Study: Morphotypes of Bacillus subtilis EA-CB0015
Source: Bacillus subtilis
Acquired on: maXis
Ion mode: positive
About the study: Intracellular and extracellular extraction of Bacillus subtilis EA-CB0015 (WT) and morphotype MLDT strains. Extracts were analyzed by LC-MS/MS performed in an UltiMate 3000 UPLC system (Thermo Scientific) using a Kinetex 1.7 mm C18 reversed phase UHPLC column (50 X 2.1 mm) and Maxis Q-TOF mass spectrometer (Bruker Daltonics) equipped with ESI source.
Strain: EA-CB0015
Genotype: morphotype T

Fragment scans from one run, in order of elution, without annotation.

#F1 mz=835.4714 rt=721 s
strong (>30%): 198.974 767.479
medium (5-30%): 118.093 176.996 389.232 465.132 497.070 497.241 503.215 754.475 767.323 767.406 768.482 769.495

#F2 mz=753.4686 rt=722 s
strong (>30%): 198.976 753.471
medium (5-30%): 216.987 711.377
weak (<5%): 565.513

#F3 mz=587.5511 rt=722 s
strong (>30%): 587.548
medium (5-30%): 181.043 181.072 216.921 223.072 233.036 253.098 284.267 284.297 319.056 339.154 363.177 433.308 439.221

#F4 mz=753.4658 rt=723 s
strong (>30%): 198.974 753.466
medium (5-30%): 216.984 287.191 511.237 565.515
weak (<5%): 497.223 537.488 709.383 710.384 711.389

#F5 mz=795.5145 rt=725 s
strong (>30%): 198.975 795.512
medium (5-30%): 111.116 199.976 214.948 216.986 251.130 301.201 329.228 489.242 511.233 725.404 726.448 739.439

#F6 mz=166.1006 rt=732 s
strong (>30%): 124.090
medium (5-30%): 106.069 107.060 123.097 125.090 148.085 149.089 166.097
weak (<5%): 108.083 123.059 138.115 139.126 149.069 150.103

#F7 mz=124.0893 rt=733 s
strong (>30%): 124.089
medium (5-30%): 106.069 107.066 121.090 122.101
weak (<5%): 106.037 120.063

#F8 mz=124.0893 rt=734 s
strong (>30%): 124.089
medium (5-30%): 106.068 107.064 121.092 122.100
weak (<5%): 105.060 108.069

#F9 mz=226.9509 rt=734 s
strong (>30%): 184.205
medium (5-30%): 114.127 128.145 130.049 140.931 147.072 147.094 148.088 156.974 167.139 170.039 188.103 189.113 212.063

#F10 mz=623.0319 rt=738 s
strong (>30%): 477.988 540.005 558.013 623.031
medium (5-30%): 289.942 331.952 351.960 393.968 413.975 415.974 455.982 457.982 475.994 541.008

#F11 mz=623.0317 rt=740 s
strong (>30%): 477.988 540.005 558.020 623.030
medium (5-30%): 269.938 289.943 331.951 351.957 393.970 413.978 415.973 455.986 475.994 541.010

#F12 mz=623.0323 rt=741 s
strong (>30%): 477.988 540.004 623.031
medium (5-30%): 290.925 331.951 351.959 393.968 413.975 415.972 455.986 457.982 475.991 541.005 558.014

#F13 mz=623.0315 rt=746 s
strong (>30%): 477.988 540.005 558.016 623.032
medium (5-30%): 287.946 289.944 331.950 351.960 393.969 413.972 415.972 455.986 475.994 541.010

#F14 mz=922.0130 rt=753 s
strong (>30%): 922.016
medium (5-30%): 622.034
weak (<5%): 169.094 177.982 250.930 266.905 268.950 642.109 659.691 677.975 678.986 750.896 790.000 802.913

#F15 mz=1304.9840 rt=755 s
strong (>30%): 683.953 701.962 703.965
medium (5-30%): 582.018 602.027 663.944 681.950 685.945 702.968 704.970 711.957 713.952
weak (<5%): 683.879 684.948

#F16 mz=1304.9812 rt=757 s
strong (>30%): 683.953 701.964 703.965
medium (5-30%): 582.015 681.952 685.951 702.965 704.965 711.964 713.954
weak (<5%): 602.024

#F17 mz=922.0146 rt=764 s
strong (>30%): 922.011
medium (5-30%): 282.883 739.966
weak (<5%): 178.976 254.883 266.912 280.895 296.911 338.842 622.020 623.031 677.985 705.991 789.983

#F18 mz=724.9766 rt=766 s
strong (>30%): 701.961 703.965
medium (5-30%): 250.933 539.999 561.002 582.013 602.026 622.036 681.957 683.947 685.949 702.955 711.965 713.949

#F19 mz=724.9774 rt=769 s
strong (>30%): 701.967 702.971
medium (5-30%): 558.017 582.034 602.021 622.015 637.937 664.935 681.955 683.871 683.953 703.966 711.954 713.981

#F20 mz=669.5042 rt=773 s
strong (>30%): 622.027
medium (5-30%): 540.004 602.019 603.010 623.042 648.984
weak (<5%): 498.111 624.050

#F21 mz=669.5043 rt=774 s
strong (>30%): 622.031
medium (5-30%): 539.997 602.029 623.028 624.032
weak (<5%): 352.944 621.920 621.951

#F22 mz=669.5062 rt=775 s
strong (>30%): 622.029
medium (5-30%): 540.007 602.020 623.033 624.039
weak (<5%): 129.109 558.035

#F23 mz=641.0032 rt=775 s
strong (>30%): 602.028
medium (5-30%): 111.089 228.932 448.862 457.914 508.755 538.220 543.172 622.026

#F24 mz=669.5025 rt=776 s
strong (>30%): 622.031
medium (5-30%): 517.997 540.008 602.016 621.916 621.963 623.032
weak (<5%): 520.000 603.005 650.007

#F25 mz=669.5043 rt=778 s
strong (>30%): 622.031
medium (5-30%): 500.010 519.998 540.005 541.003 602.031 623.027 640.995
weak (<5%): 499.728

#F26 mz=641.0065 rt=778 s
strong (>30%): 602.027 622.027
medium (5-30%): 170.941 326.831 448.896 455.263 518.001 538.010 540.004 637.970

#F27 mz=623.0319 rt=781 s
strong (>30%): 477.988 540.005 558.017 623.032
medium (5-30%): 289.942 331.953 351.959 393.968 413.974 415.971 455.986 457.979 475.992 541.007

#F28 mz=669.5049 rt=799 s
strong (>30%): 602.023 622.028
medium (5-30%): 310.007 331.949 393.961 475.961 520.008 539.997 540.024 558.011 603.038 623.014 624.028 650.001

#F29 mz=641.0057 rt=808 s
strong (>30%): 602.027
medium (5-30%): 186.957 376.777 438.691 439.897 451.269 459.964 477.993 518.007 522.002 539.994 561.998 582.016 603.021

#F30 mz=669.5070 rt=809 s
strong (>30%): 622.033
medium (5-30%): 226.037 241.940 351.961 455.986 477.991 539.998 583.005 602.016 621.969 623.031
weak (<5%): 541.720

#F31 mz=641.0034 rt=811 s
strong (>30%): 602.022
medium (5-30%): 244.932 248.976 317.995 468.125 498.794 603.034 604.028 622.025

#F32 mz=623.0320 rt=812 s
strong (>30%): 477.988 540.005 558.015 623.032
medium (5-30%): 289.943 331.952 351.958 393.969 413.975 415.972 455.986 457.983 475.992 541.007

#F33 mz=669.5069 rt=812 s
strong (>30%): 622.028
medium (5-30%): 601.952 602.018 603.023 623.036 628.947
weak (<5%): 457.982 539.999 621.911

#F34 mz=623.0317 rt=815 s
strong (>30%): 477.989 540.006 558.016 623.031
medium (5-30%): 289.942 331.953 351.961 393.968 413.974 415.971 455.985 457.985 475.992 541.007

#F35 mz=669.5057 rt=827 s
strong (>30%): 622.025
medium (5-30%): 268.983 477.983 540.005 562.702 582.015 602.023 623.034
weak (<5%): 300.003 666.067

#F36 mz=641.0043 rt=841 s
strong (>30%): 602.024
medium (5-30%): 123.995 207.964 290.980 318.912 393.975 518.001 518.043 540.009 541.992 601.959 603.019 638.000 641.003
